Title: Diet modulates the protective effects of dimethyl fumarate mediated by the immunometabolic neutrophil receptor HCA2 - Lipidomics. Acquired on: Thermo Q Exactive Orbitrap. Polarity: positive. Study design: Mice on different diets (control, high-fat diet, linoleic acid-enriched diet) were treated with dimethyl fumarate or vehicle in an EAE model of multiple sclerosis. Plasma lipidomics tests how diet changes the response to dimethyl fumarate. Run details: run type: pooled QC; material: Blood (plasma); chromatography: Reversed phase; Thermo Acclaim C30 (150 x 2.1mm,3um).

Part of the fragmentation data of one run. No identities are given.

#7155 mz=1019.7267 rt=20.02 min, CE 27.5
       m/z  Intensity
=====================
   951.745        100
   647.500         19
    91.949         16
   669.479         11
   625.516          8
   623.501          7
   491.086          6
   755.269          5
   339.289          5
   715.411          5

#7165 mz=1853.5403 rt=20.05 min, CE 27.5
       m/z  Intensity
=====================
   339.291        100
   599.506         98
   575.502         84
  1272.878         76
   625.524         68
   600.511         61
  1150.634         61
   340.296         53
   330.791         50
   203.180         43

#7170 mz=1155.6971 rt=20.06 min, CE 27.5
       m/z  Intensity
=====================
    91.953        100
    90.977         75
   158.965         69
    91.947         27
   226.953         26
   738.252         14
   531.212         14
   922.063         14
    91.872         14
   408.663         13

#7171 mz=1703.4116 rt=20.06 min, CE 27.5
       m/z  Intensity
=====================
   849.699        100
   876.725         90
   850.705         87
  1557.922         77
   377.733         51
   238.201         50
   223.437         46
   184.207         38
   129.164         38
   183.105         38

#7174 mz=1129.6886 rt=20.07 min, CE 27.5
       m/z  Intensity
=====================
    90.977        100
   158.964         98
    91.951         92
   226.953         33
   950.127         22
   165.127         22
   107.857         18
    99.994         18
   302.736         18
   141.965         17

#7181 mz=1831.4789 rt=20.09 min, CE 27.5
       m/z  Intensity
=====================
   951.745        100
   901.728         50
   952.753         43
   647.503         27
   902.729         26
   925.730         24
   927.740         20
   977.764         16
   669.488         15
   926.739         12

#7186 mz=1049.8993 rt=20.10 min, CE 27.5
       m/z  Intensity
=====================
   184.074        100
    86.097          7
   264.269          6

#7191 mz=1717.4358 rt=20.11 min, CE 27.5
       m/z  Intensity
=====================
   875.712        100
   863.713         64
   876.719         54
   864.727         43
   837.690         27
  1533.800         24
   758.564         24
   621.491         23
   315.461         21
   350.422         21

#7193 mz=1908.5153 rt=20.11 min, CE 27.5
       m/z  Intensity
=====================
   977.762        100
  1003.774         72
   953.753         63
  1294.865         50
  1762.014         47
   927.743         45
   705.909         44
   734.800         43
   338.219         34
   460.645         33

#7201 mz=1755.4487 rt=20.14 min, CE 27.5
       m/z  Intensity
=====================
   875.717        100
   901.728         95
   902.735         77
   951.749         71
   927.747         56
   876.719         56
   928.757         41
   952.753         40
   977.763         39
   978.767         37

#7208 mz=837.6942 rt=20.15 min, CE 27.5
       m/z  Intensity
=====================
    91.954        100
    60.081         90
   837.690         83
   184.074         43
    60.056         30
   313.271         28
    81.102         24
    64.078         23
    90.038         22

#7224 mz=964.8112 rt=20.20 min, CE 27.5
       m/z  Intensity
=====================
    91.951        100
   954.632         24
   238.135         22
   452.986         22
   344.827         21
   531.103         21
   960.847         20
    67.013         19
   108.988         19
   123.856         18

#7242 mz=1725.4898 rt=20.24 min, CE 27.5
       m/z  Intensity
=====================
   575.505        100
   601.521         78
   549.488         33
   602.523         33
   203.180         29
   576.509         29
   547.473         28
   337.275         28
   623.505         27
   339.290         26

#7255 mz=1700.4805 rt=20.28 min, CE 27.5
       m/z  Intensity
=====================
   575.505        100
   601.524         72
   549.489         39
   203.180         37
   521.454         35
   623.508         34
   337.275         34
   339.292         31
   547.478         25
   576.507         24

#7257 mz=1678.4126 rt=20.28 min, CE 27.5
       m/z  Intensity
=====================
   901.730        100
   927.745         74
   575.504         59
   576.507         52
   550.494         44
   574.492         41
   549.488         40
   601.519         31
   573.491         30
   602.526         29

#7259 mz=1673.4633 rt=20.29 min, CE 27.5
       m/z  Intensity
=====================
   575.505        100
   601.522         42
   495.446         35
   577.522         31
   623.509         30
   313.274         28
   339.290         27
   521.464         21
   203.180         21
   337.275         19

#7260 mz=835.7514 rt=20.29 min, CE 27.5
       m/z  Intensity
=====================
    91.953        100
    59.061         68
   563.862         31
   105.907         30
   815.635         27
   692.811         27
   534.777         26
   233.876         24
   514.851         24

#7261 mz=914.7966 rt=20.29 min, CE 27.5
       m/z  Intensity
=====================
   264.270        100
    91.950         44
    91.955         23
   847.143         15
   586.597         14
   795.197         14
   569.873         13
    88.095         12
   255.766         11
    75.054         11

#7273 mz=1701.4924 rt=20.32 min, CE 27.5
       m/z  Intensity
=====================
   575.505        100
   601.521         80
   599.506         52
   576.509         38
   573.490         38
   549.489         35
   602.525         25
   547.474         22
   600.510         19
   263.238         17

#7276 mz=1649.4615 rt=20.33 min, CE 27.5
       m/z  Intensity
=====================
   575.505        100
   601.520         93
   599.506         73
   602.525         47
   576.510         42
   600.509         35
   549.489         34
   573.489         29
   521.458         27
   547.476         24

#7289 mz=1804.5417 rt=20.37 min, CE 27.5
       m/z  Intensity
=====================
   601.521        100
   575.506         89
   599.505         46
   602.524         29
   576.508         28
   649.519         27
   263.237         18
   339.291         15
   133.102         14
   337.274         13

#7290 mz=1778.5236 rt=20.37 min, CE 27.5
       m/z  Intensity
=====================
   575.505        100
   601.521         56
   599.507         44
   576.508         33
   263.238         16
   600.511         12
   625.523         11
   337.277         11
   123.117         11
   649.526         11

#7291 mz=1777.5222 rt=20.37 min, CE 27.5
       m/z  Intensity
=====================
   575.506        100
   601.520         32
   599.504         30
   625.525         14
   649.523         11
   263.238          9
   313.274          9
   339.291          7
   123.117          7
   337.276          7

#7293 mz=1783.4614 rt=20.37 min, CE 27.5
       m/z  Intensity
=====================
   927.743        100
   602.524         91
   601.518         87
   603.529         47
   928.751         45
   600.508         43
   877.728         37
   599.505         28
   903.743         20
   597.487         17

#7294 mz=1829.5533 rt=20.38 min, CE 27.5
       m/z  Intensity
=====================
   601.520        100
   599.505         41
   339.292         21
   575.506         21
   649.525         18
   904.750         17
   878.740         14
   651.538         14
   263.238         14
   627.537         12

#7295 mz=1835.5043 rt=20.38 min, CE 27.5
       m/z  Intensity
=====================
   953.760        100
   954.764         60
   903.741         49
   979.776         27
   904.752         25
   623.506         21
   980.784         14
   671.507         14
   601.522         13
   624.506         10

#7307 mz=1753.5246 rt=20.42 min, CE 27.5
       m/z  Intensity
=====================
   601.521        100
   599.505        100
   575.506         81
   602.525         32
   600.509         30
   576.509         23
   263.238         20
   121.102         11
   135.117          9
   265.254          9

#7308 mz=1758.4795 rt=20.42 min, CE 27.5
       m/z  Intensity
=====================
   903.744        100
   877.728         81
   904.747         60
   878.731         47
   621.487         21
   623.502         19
   597.487         13
   601.520         11
   599.504         11
   575.505          8

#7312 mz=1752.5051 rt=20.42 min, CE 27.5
       m/z  Intensity
=====================
   575.506        100
   599.510         74
   601.525         53
   577.523         42
   573.492         26
   578.531         22
   576.504         19
   551.503         17
  1593.619         16
   946.274         16

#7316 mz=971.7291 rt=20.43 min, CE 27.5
       m/z  Intensity
=====================
   903.745        100
    91.951         16
   623.504         16
   621.484         12
   601.519         11
    81.070          6
    95.086          5

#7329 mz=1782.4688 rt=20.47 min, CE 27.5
       m/z  Intensity
=====================
   927.745        100
   601.520         50
   602.524         48
   877.732         37
   599.504         32
   600.509         31
   603.529         20
   575.507         17
   576.507         13
   671.506         12

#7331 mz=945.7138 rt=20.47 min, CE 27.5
       m/z  Intensity
=====================
   877.728        100
   597.489         16
   621.484         13
   599.504         10
   575.505          8
    81.070          5
    91.954          5
    91.949          5

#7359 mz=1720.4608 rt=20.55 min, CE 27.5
       m/z  Intensity
=====================
   877.730        100
   903.740         76
   865.727         65
   878.732         61
   904.748         54
   866.733         32
   929.756         31
   930.760         21
   597.487         19
   621.490         19

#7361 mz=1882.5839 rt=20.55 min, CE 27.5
       m/z  Intensity
=====================
   603.541        100
  1436.001         84
   348.384         79
   984.091         78
   629.552         78
   339.290         75
   530.926         71
   487.898         67
   548.263         66
   380.458         59

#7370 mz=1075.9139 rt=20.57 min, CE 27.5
       m/z  Intensity
=====================
   184.074        100
    91.954         19
    91.948         18
    86.097         14
   892.838         10
   467.841         10
   257.868         10
   774.758          9
   529.290          9
   968.610          8

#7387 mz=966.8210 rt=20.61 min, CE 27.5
       m/z  Intensity
=====================
    91.950        100
   588.028         26
   411.457         26
   259.046         24
   134.109         24
   203.068         22
   157.888         21
   161.012         21

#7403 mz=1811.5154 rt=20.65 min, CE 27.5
       m/z  Intensity
=====================
   929.758        100
   903.747         75
   930.765         55
   904.749         35
   647.507         22
   239.096         19
   603.538         14
   648.515         13
   225.044         13
   979.788         13

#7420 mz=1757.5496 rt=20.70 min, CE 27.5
       m/z  Intensity
=====================
   601.521        100
   603.537         54
   575.506         47
   577.520         28
   265.253         16
   339.290          8
   121.102          8
   135.117          8
   578.524          7
   263.238          6

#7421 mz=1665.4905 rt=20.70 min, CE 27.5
       m/z  Intensity
=====================
   853.728        100
   834.757         59
   592.532         10
   570.548          9
   571.475          9
   549.490          7
   577.521          6
   854.739          6
   599.501          5
   575.504          5

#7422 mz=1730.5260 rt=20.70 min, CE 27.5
       m/z  Intensity
=====================
   577.520        100
   575.506         73
   603.536         59
   601.523         51
   549.490         50
   339.290         27
   578.523         27
   265.254         24
   313.276         20
   203.180         19

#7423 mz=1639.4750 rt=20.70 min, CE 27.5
       m/z  Intensity
=====================
   827.714        100
   834.757         97
   592.531         14
   570.551         13
   523.476         12
   571.474         10
   545.461          9
   549.491          8
   577.520          7
   828.720          7

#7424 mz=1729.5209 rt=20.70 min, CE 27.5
       m/z  Intensity
=====================
   577.520        100
   575.506         46
   549.490         41
   603.536         36
   625.518         23
   339.290         18
   313.274         18
   203.180         18
   265.254         17
   601.523         16

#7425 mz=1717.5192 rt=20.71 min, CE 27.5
       m/z  Intensity
=====================
   905.761        100
   906.763         67
   834.757         26
   623.504         21
   601.523         16
   835.762         15
   625.520         10
   602.524          8
   624.508          8
   570.551          6

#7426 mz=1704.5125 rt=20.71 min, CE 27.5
       m/z  Intensity
=====================
   577.522        100
   575.504         75
   601.520         52
   549.493         48
   603.541         34
   313.276         20
   578.526         19
   265.254         18
   523.474         18
   339.292         18

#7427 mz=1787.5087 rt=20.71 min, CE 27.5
       m/z  Intensity
=====================
   905.760        100
   930.764         23
   623.502         19
   929.762         15
   601.520         13
   603.533         12
   625.519         10
   880.746          8
   931.767          7
   602.528          7

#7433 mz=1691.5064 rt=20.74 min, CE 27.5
       m/z  Intensity
=====================
   879.744        100
   880.748         80
   834.758         40
   835.759         25
   597.487         13
   623.505         11
   592.535         10
   575.503          8
   577.523          8
   601.523          7

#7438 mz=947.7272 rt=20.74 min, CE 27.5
       m/z  Intensity
=====================
   879.744        100
   623.502         12
   597.487         12
    91.952         11
   575.501          9
   599.501          9
   601.521          7

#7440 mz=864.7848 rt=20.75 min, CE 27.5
       m/z  Intensity
=====================
    60.081        100
    91.954         73
    60.056         70
    91.949         57
   535.372         48
   599.155         47
   448.087         47
   844.514         47
   263.918         42
   195.051         42

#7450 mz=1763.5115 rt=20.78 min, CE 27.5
       m/z  Intensity
=====================
   905.760        100
   879.744         80
   906.763         57
   880.747         45
   623.503         29
   601.520         15
   625.519         11
   597.488         10
   624.505         10
   603.534          8

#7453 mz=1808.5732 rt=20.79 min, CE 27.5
       m/z  Intensity
=====================
   603.536        100
   577.520         99
   601.521         78
   339.291         43
   265.252         37
   651.533         36
   575.506         35
   604.541         33
   578.526         23
   602.528         23

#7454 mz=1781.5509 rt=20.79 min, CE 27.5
       m/z  Intensity
=====================
   577.521        100
   601.520         35
   603.537         32
   575.506         32
   651.537         26
   625.526         15
   265.254         14
   339.291         11
   135.117          7
   295.243          7

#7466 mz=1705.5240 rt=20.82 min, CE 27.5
       m/z  Intensity
=====================
   575.505        100
   577.521         61
   601.521         55
   576.508         37
   551.506         24
   578.524         24
   602.524         23
   549.489         21
   603.536         15
   263.237         10

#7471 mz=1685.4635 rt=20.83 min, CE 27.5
       m/z  Intensity
=====================
   879.745        100
   853.729         94
   880.748         88
   854.733         81
   827.713         54
   905.759         40
   906.764         35
   828.716         34
   597.487         28
   575.506         21

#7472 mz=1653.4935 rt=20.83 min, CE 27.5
       m/z  Intensity
=====================
   575.505        100
   577.521         88
   523.475         63
   601.520         62
   576.510         57
   551.508         43
   578.527         41
   602.526         38
   549.490         36
   550.496         25

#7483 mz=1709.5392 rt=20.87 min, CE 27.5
       m/z  Intensity
=====================
   577.515        100
   576.513         95
   578.524         85
   575.508         59
   853.730         49
   879.746         35
   579.526         33
   552.509         28
   601.520         28
   563.505         26

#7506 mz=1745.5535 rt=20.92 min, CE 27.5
       m/z  Intensity
=====================
   577.519        100
   603.533         71
   601.520         70
   589.524         59
   563.501         46
   575.503         44
   627.535         21
   591.539         21
   121.102         20
   339.291         16

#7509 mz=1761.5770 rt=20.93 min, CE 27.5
       m/z  Intensity
=====================
   602.529        100
   578.524         96
   577.521         86
   575.509         68
   603.537         64
   601.523         60
   604.538         57
   579.527         48
   576.514         41
   901.720         36

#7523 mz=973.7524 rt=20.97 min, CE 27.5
       m/z  Intensity
=====================
   905.759        100
    91.950         32
    91.955         10
   618.475          9
   905.611          9
   759.191          8
   603.176          8
   109.842          8
   377.853          7
   235.091          7

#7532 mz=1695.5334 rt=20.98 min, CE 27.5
       m/z  Intensity
=====================
  1465.712        100
  1411.026         91
   422.813         82
   421.178         81
   325.744         69
   196.379         68
   240.680         52
   169.725         47
   155.209         43
   121.275         41

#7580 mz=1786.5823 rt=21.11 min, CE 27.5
       m/z  Intensity
=====================
   577.522        100
   603.539         94
   605.555         65
   604.537         37
   203.180         29
  1379.164         24
  1427.890         22
  1162.619         22
   601.521         20
   341.305         17

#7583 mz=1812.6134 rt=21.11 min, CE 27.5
       m/z  Intensity
=====================
   603.537        100
   605.555         60
   577.524         39
  1098.150         28
   604.539         28
   606.558         27
   967.690         25
   269.230         24
   402.994         22
   135.116         22

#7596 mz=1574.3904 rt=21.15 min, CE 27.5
       m/z  Intensity
=====================
   577.521        100
   603.538         71
   578.523         57
   604.541         31
   265.254         15
   575.505          8
   109.101          8
   976.996          6
   121.101          6
   239.237          5

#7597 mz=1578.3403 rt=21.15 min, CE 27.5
       m/z  Intensity
=====================
   881.760        100
   599.507         13
   625.521         12
   577.523         10
   603.535          6

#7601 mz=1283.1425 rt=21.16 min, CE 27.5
       m/z  Intensity
=====================
    91.954        100
   369.352         78
    91.948         43
  1025.365         25
   500.244         22
  1097.697         22
   672.219         21
   274.953         21
   130.042         19

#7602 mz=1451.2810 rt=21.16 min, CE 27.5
       m/z  Intensity
=====================
   881.753        100
   882.765         97
   570.428         20
   859.651         18
  1091.478         18
  1025.779         18
   673.032         17
   430.309         17

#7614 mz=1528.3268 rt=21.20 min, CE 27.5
       m/z  Intensity
=====================
   855.743        100
   599.497         15
   881.754          9
   855.591          7
   577.527          7
   949.703          6
  1295.512          6
   564.742          6
  1185.732          6
   160.471          5

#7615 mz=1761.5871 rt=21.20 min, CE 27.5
       m/z  Intensity
=====================
   603.536        100
   577.518         51
   578.529         20
   601.525         16
   605.549         16
   834.914         15
   604.536         13
   755.130         12
   411.745         10
   248.746          9

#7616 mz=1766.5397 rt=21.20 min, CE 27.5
       m/z  Intensity
=====================
   907.772        100
   881.761         94
   908.781         70
   882.764         47
   625.518         37
  1139.307         20
   676.791         20
   304.927         17
   257.087         14
   211.738         13

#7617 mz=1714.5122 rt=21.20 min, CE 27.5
       m/z  Intensity
=====================
   881.759        100
   855.748         81
   882.769         70
   856.760         54
   756.267         32
   647.607         30
   327.228         27
   186.070         24
   285.541         22
   218.207         22

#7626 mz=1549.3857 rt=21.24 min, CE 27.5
       m/z  Intensity
=====================
   577.520        100
   603.537         55
   578.524         51
   604.539         31
   579.535         13
   265.254         12
   264.682          6
   287.300          6
   425.922          6
   109.101          6

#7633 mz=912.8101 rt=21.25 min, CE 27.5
       m/z  Intensity
=====================
    91.950        100
    95.086         75
    81.070         57
    71.086         52
    85.102         45
   639.611         44
   857.654         36
   343.993         33
   289.257         33
   135.117         32

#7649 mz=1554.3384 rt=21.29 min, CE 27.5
       m/z  Intensity
=====================
   881.761        100
   565.605         13
   839.825         13
  1111.240         13
   603.379         12
   226.908         10
   324.476         10
   110.810          7
   107.236          6

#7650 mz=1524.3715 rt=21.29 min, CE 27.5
       m/z  Intensity
=====================
   577.523        100
   551.507         46
   552.505         36
   686.456         36
   276.393         36
   222.707         33
   109.101         31
   581.138         30
   109.533         28
   176.357         26

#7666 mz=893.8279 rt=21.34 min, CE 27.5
       m/z  Intensity
=====================
    95.086        100
   109.102         99
    81.070         95
   593.543         89
    97.101         82
    83.086         79
   620.566         72
    69.070         69
    85.101         68
   619.559         63

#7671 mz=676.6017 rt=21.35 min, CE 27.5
       m/z  Intensity
=====================
    91.951        100
   676.600         64
    94.937         32
   274.958         31
    95.086         28
   117.031         25
    78.038         23

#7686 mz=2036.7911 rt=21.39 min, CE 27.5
       m/z  Intensity
=====================
   369.353        100
   370.356         14
   147.117         11
   161.133          8
   243.211          6
   189.164          5
   259.243          5
   233.227          4
   215.180          4
   175.148          4

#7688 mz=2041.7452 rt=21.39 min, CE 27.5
       m/z  Intensity
=====================
   695.576        100
   327.230         41
   696.576         23
   369.353          9

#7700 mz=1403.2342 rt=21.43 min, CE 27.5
       m/z  Intensity
=====================
   369.352        100
   383.366         44
   147.117         19
   243.211         15
   304.798         13
   189.163         13
   141.941         11
   111.002         10

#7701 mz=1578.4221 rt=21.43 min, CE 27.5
       m/z  Intensity
=====================
   577.520        100
   605.556         99
   606.562         56
   579.538         46
   603.535         45
   631.582         38
   436.979         35
   299.071         33
   303.088         29
   299.431         28

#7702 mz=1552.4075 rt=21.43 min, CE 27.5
       m/z  Intensity
=====================
   605.552        100
   579.539         98
   577.520         72
  1380.018         54
   578.530         46
   883.005         41
   925.120         40
   271.759         36
   284.451         34
   223.884         30

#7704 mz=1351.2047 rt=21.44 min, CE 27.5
       m/z  Intensity
=====================
   369.352        100
   710.236         23
   599.998         19
   422.830         18
   109.102         17
   863.614         17

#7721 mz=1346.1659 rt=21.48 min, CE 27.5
       m/z  Intensity
=====================
   697.591        100
   671.572         27
   329.247         24
   327.232         23
   370.357         23
   303.232         22
   328.235         21
   596.237         20
   873.396         20
  1137.692         19

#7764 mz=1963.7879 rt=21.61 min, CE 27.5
       m/z  Intensity
=====================
   369.353        100
   370.356         13
   147.117         10
   161.133         10
   135.117          7
   243.211          6
   175.149          5

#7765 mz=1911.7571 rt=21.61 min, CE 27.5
       m/z  Intensity
=====================
   369.353        100
   370.356         17
   161.133         11
   147.117         10
   135.117          8
   243.212          6
   175.149          6

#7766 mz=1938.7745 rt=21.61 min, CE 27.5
       m/z  Intensity
=====================
   369.353        100
   370.356         15
   161.133         10
   147.117         10
   135.117          6
   175.149          6
   243.212          6
   259.243          4
   149.133          4

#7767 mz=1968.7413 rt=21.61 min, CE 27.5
       m/z  Intensity
=====================
   671.576        100
   303.230         30
   672.579         27
   369.353          9
   370.356          8
   697.593          7

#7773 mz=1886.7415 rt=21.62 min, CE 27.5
       m/z  Intensity
=====================
   369.353        100
   370.357         13
   161.133         11
   147.117          7
   135.117          7
   243.212          5
   175.148          5

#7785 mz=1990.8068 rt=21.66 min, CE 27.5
       m/z  Intensity
=====================
   369.353        100
   370.356         12
   161.133         10
   147.117          9
   243.212          6
   175.149          5
   257.228          5

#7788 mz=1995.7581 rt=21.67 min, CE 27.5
       m/z  Intensity
=====================
   697.592        100
   671.577         66
   329.246         32
   698.597         24
   369.353         23
   303.231         22
   672.575         19
   370.356         14
   161.132          5
   147.117          5

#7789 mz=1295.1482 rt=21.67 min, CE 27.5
       m/z  Intensity
=====================
   672.579        100
   671.576         80
   303.230         65
   697.591         60
   698.596         57
    91.951         53
   329.246         50
   370.359         15
   369.351         14
   304.234         13

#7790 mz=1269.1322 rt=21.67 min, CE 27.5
       m/z  Intensity
=====================
   672.580        100
   671.576         88
   303.230         87
    91.954         59
   304.233         27
    91.947         17
  1061.719         10
   380.409          8
   369.351          8
    88.050          7

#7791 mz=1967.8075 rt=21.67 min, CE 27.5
       m/z  Intensity
=====================
   369.352        100
   370.356         45
   147.117         14
   383.368         12
   161.133         11
   371.363         11
   135.118         10
   175.149          8
   243.212          7
   149.133          6

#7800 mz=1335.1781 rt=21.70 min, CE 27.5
       m/z  Intensity
=====================
   303.231        100
   697.592         93
   698.593         78
   329.245         74
   671.576         68
   686.597         67
   672.580         65
   685.595         46
   304.235         22
   330.250         19

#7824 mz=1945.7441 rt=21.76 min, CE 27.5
       m/z  Intensity
=====================
   671.575        100
   303.231         55
   672.587         42
   697.600         35
   673.589         29
   685.596         26
   369.353         20
   699.608         18
  1779.371         17
   701.305         16

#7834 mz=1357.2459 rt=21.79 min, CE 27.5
       m/z  Intensity
=====================
   699.608        100
   303.231         41
   383.371         15
   697.591         10
   674.087          9
   369.355          9
  1050.014          9
   230.987          9
   266.992          8
   161.135          8

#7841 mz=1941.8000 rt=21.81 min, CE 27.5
       m/z  Intensity
=====================
   369.352        100
   370.356         21
   371.363         20
   680.636         17
   673.592         15
   781.379         15
   161.132         14
   135.117         13
   316.268         11
   147.117         11

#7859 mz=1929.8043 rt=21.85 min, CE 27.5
       m/z  Intensity
=====================
   369.352        100
   985.853         25
   995.765         24
   779.788         24
   975.332         24
   640.442         24
   404.363         21
   273.816         20
   136.242         15

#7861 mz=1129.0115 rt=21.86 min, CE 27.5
       m/z  Intensity
=====================
    91.953        100
   439.366         27
   948.433         26
   930.406         26
   482.855         26
   575.505         25
   707.755         24
   305.777         23
   224.904         23
   314.283         21

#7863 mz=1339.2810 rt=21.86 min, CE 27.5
       m/z  Intensity
=====================
   680.638        100
   681.641         79
   312.290         67
   369.352         21
   313.295         20
   370.352         11
   147.117          9
   171.117          8
   245.947          7

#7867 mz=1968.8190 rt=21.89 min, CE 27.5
       m/z  Intensity
=====================
   369.353        100
   370.357         11
   147.117         10
   161.132         10
   259.242          7
   175.148          7
   189.164          7
   135.117          7
   243.212          6
   149.132          6
